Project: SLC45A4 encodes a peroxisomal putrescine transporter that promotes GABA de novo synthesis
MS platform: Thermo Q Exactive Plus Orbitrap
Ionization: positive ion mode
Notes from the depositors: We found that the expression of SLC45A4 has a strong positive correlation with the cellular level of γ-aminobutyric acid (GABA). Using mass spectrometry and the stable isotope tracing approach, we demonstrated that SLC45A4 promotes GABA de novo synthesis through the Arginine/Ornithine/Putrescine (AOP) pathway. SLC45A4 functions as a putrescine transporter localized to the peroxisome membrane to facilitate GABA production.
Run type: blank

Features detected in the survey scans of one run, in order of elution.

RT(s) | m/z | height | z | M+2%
685 | 187.107 | 2.3e4 | - | -
685 | 304.007 | 2.1e4 | - | -
687 | 91.055 | 2.3e4 | - | -
689 | 176.023 | 2.4e4 | - | -
692 | 264.985 | 2.1e4 | - | -
692 | 180.102 | 2.2e4 | - | -
692 | 179.994 | 2.2e4 | - | -
693 | 310.201 | 2.2e4 | - | -
693 | 305.948 | 2.6e4 | - | -
694 | 137.025 | 2.5e4 | - | -
695 | 152.070 | 2.1e4 | - | -
697 | 337.898 | 3.4e4 | - | -
697 | 347.958 | 2.7e4 | - | -
697 | 131.082 | 2.2e4 | - | -
698 | 323.001 | 2.1e4 | - | -
698 | 367.237 | 2.1e4 | - | -
699 | 286.201 | 2.2e4 | - | -
699 | 220.970 | 2.6e4 | - | -
700 | 155.118 | 2.3e4 | - | -
703 | 229.198 | 2.2e4 | - | -
705 | 330.008 | 2.3e4 | - | -
706 | 307.247 | 2.1e4 | - | -
707 | 286.201 | 2.1e4 | - | -
708 | 80.948 | 2.8e4 | - | -
709 | 91.055 | 2.4e4 | - | -
709 | 324.237 | 2.2e4 | - | -
711 | 95.086 | 2.2e4 | - | -
711 | 254.996 | 2.2e4 | - | -
711 | 109.101 | 2.2e4 | - | -
711 | 286.201 | 2.1e4 | - | -
713 | 424.880 | 2.7e4 | - | -
713 | 266.174 | 2.2e4 | - | -
715 | 112.076 | 2.1e4 | - | -
715 | 249.206 | 2.7e4 | - | -
715 | 292.959 | 2.1e4 | - | -
716 | 148.097 | 2.1e4 | - | -
716 | 167.118 | 2.1e4 | - | -
716 | 257.099 | 2.3e4 | - | -
717 | 326.934 | 4.0e4 | - | -
717 | 484.923 | 2.4e4 | - | -
718 | 180.102 | 2.1e4 | - | -
719 | 184.003 | 2.3e4 | - | -
719 | 120.089 | 2.1e4 | - | -
719 | 229.962 | 2.2e4 | - | -
719 | 189.073 | 2.2e4 | - | -
719 | 250.891 | 2.5e4 | - | -
720 | 200.164 | 2.2e4 | - | -
721 | 91.054 | 2.4e4 | - | -
723 | 186.912 | 2.3e4 | - | -
723 | 367.237 | 2.2e4 | - | -
724 | 337.104 | 4.4e4 | - | -
724 | 445.382 | 3.7e4 | - | -
724 | 342.238 | 3.0e4 | - | -
725 | 365.135 | 3.8e4 | - | -
725 | 167.118 | 2.1e4 | - | -
727 | 119.126 | 2.2e4 | - | -
728 | 220.970 | 2.6e4 | - | -
728 | 402.210 | 3.1e4 | - | -
729 | 388.253 | 2.3e4 | - | -
729 | 299.109 | 2.6e4 | - | -
730 | 302.243 | 2.3e4 | - | -
730 | 310.201 | 2.2e4 | - | -
731 | 157.083 | 4.4e4 | - | -
732 | 165.091 | 2.1e4 | - | -
733 | 169.126 | 2.1e4 | - | -
734 | 130.123 | 2.1e4 | - | -
734 | 262.113 | 2.2e4 | - | -
734 | 168.138 | 2.1e4 | - | -
736 | 466.979 | 2.3e4 | - | -
736 | 118.068 | 2.2e4 | - | -
737 | 91.055 | 2.3e4 | - | -
737 | 229.198 | 2.2e4 | - | -
737 | 112.979 | 2.1e4 | - | -
738 | 198.148 | 2.1e4 | - | -
739 | 179.994 | 2.2e4 | - | -
740 | 303.977 | 2.3e4 | - | -
742 | 318.947 | 3.5e4 | - | -
743 | 85.042 | 2.5e4 | - | -
743 | 111.039 | 2.2e4 | - | -
745 | 286.201 | 2.1e4 | - | -
746 | 233.078 | 4.5e4 | - | -
749 | 112.076 | 2.1e4 | - | -
750 | 264.985 | 2.3e4 | - | -
750 | 189.073 | 2.1e4 | - | -
752 | 526.934 | 3.4e4 | - | -
753 | 91.054 | 2.3e4 | - | -
753 | 183.032 | 3.0e4 | - | -
754 | 186.912 | 2.2e4 | - | -
754 | 152.070 | 2.1e4 | - | -
754 | 345.987 | 3.9e4 | - | -
755 | 137.025 | 2.4e4 | - | -
755 | 436.944 | 2.2e4 | - | -
755 | 186.185 | 2.1e4 | - | -
756 | 466.979 | 2.7e4 | - | -
756 | 169.126 | 2.1e4 | - | -
757 | 91.054 | 2.3e4 | - | -
759 | 265.176 | 2.4e4 | - | -
760 | 95.061 | 2.5e4 | - | -
762 | 444.931 | 3.9e4 | - | -
762 | 120.089 | 2.2e4 | - | -
763 | 188.175 | 2.5e4 | - | -
763 | 520.917 | 2.3e4 | - | -
763 | 202.143 | 2.2e4 | - | -
763 | 91.054 | 2.1e4 | - | -
764 | 173.078 | 4.4e4 | - | -
764 | 101.108 | 2.2e4 | - | -
764 | 427.990 | 3.0e4 | - | -
765 | 542.965 | 3.5e4 | - | -
765 | 299.109 | 2.1e4 | - | -
765 | 388.253 | 2.3e4 | - | -
765 | 304.007 | 2.2e4 | - | -
766 | 157.974 | 2.9e4 | - | -
768 | 180.102 | 2.1e4 | - | -
769 | 166.667 | 2.7e4 | - | -
769 | 139.988 | 2.3e4 | - | -
770 | 249.001 | 2.3e4 | - | -
771 | 84.081 | 3.1e4 | - | -
771 | 411.009 | 2.7e4 | - | -
771 | 152.070 | 2.3e4 | - | -
771 | 309.282 | 2.2e4 | - | -
771 | 187.107 | 2.1e4 | - | -
771 | 421.973 | 3.6e4 | - | -
771 | 202.056 | 2.9e4 | - | -
771 | 176.023 | 2.7e4 | - | -
771 | 125.107 | 2.5e4 | - | -
771 | 120.089 | 2.1e4 | - | -
772 | 225.997 | 3.1e4 | - | -
772 | 127.123 | 2.5e4 | - | -
773 | 602.920 | 2.3e4 | - | -
773 | 196.952 | 2.2e4 | - | -
773 | 141.998 | 2.1e4 | - | -
773 | 362.956 | 2.1e4 | - | -
773 | 584.975 | 4.2e4 | - | -
773 | 486.995 | 2.2e4 | - | -
773 | 95.086 | 2.1e4 | - | -
773 | 364.016 | 2.1e4 | - | -
773 | 219.017 | 2.8e4 | - | -
773 | 218.934 | 2.1e4 | - | -
774 | 175.001 | 4.1e4 | - | -
774 | 339.970 | 3.5e4 | - | -
774 | 200.004 | 2.7e4 | - | -
774 | 112.979 | 2.5e4 | - | -
774 | 578.959 | 2.3e4 | - | -
774 | 466.979 | 2.2e4 | - | -
774 | 436.944 | 2.1e4 | - | -
774 | 323.001 | 3.0e4 | - | -
775 | 266.974 | 3.7e4 | - | -
775 | 91.054 | 2.2e4 | - | -
775 | 438.942 | 2.2e4 | - | -
775 | 256.964 | 2.4e4 | - | -
775 | 138.055 | 2.3e4 | - | -
775 | 133.097 | 2.1e4 | - | -
776 | 73.077 | 2.9e4 | - | -
779 | 240.999 | 4.1e4 | - | -
779 | 197.960 | 2.2e4 | - | -
779 | 91.054 | 2.1e4 | - | -
780 | 147.162 | 3.7e4 | - | -
780 | 101.079 | 2.1e4 | - | -
781 | 109.101 | 2.1e4 | - | -
782 | 360.958 | 3.9e4 | - | -
782 | 204.123 | 2.2e4 | - | -
782 | 442.961 | 2.9e4 | - | -
783 | 119.126 | 2.2e4 | - | -
785 | 141.138 | 2.3e4 | - | -
785 | 91.054 | 2.2e4 | - | -
785 | 220.970 | 2.2e4 | - | -
785 | 202.143 | 2.1e4 | - | -
787 | 152.070 | 2.3e4 | - | -
787 | 142.134 | 2.3e4 | - | -
788 | 103.087 | 2.5e4 | - | -
788 | 224.128 | 2.7e4 | - | -
792 | 286.201 | 2.1e4 | - | -
793 | 155.118 | 2.2e4 | - | -
794 | 240.144 | 2.3e4 | - | -
794 | 109.101 | 2.2e4 | - | -
794 | 198.112 | 2.1e4 | - | -
794 | 306.851 | 2.1e4 | - | -
796 | 156.948 | 2.6e4 | - | -
796 | 404.910 | 2.1e4 | - | -
796 | 183.101 | 2.2e4 | - | -
797 | 264.845 | 2.5e4 | - | -
797 | 147.080 | 2.4e4 | - | -
797 | 303.977 | 2.1e4 | - | -
797 | 362.901 | 3.1e4 | - | -
797 | 266.891 | 2.1e4 | - | -
798 | 262.887 | 4.2e4 | - | -
798 | 284.869 | 3.5e4 | - | -
798 | 98.097 | 2.4e4 | - | -
798 | 260.001 | 3.9e4 | - | -
799 | 116.126 | 2.7e4 | - | -
799 | 214.180 | 2.1e4 | - | -
799 | 180.894 | 3.8e4 | - | -
799 | 117.066 | 2.6e4 | - | -
799 | 270.884 | 2.5e4 | - | -
799 | 204.913 | 4.4e4 | - | -
799 | 183.965 | 2.3e4 | - | -
801 | 328.926 | 2.6e4 | - | -
801 | 187.107 | 2.3e4 | - | -
801 | 336.310 | 2.5e4 | - | -
801 | 91.054 | 2.3e4 | - | -
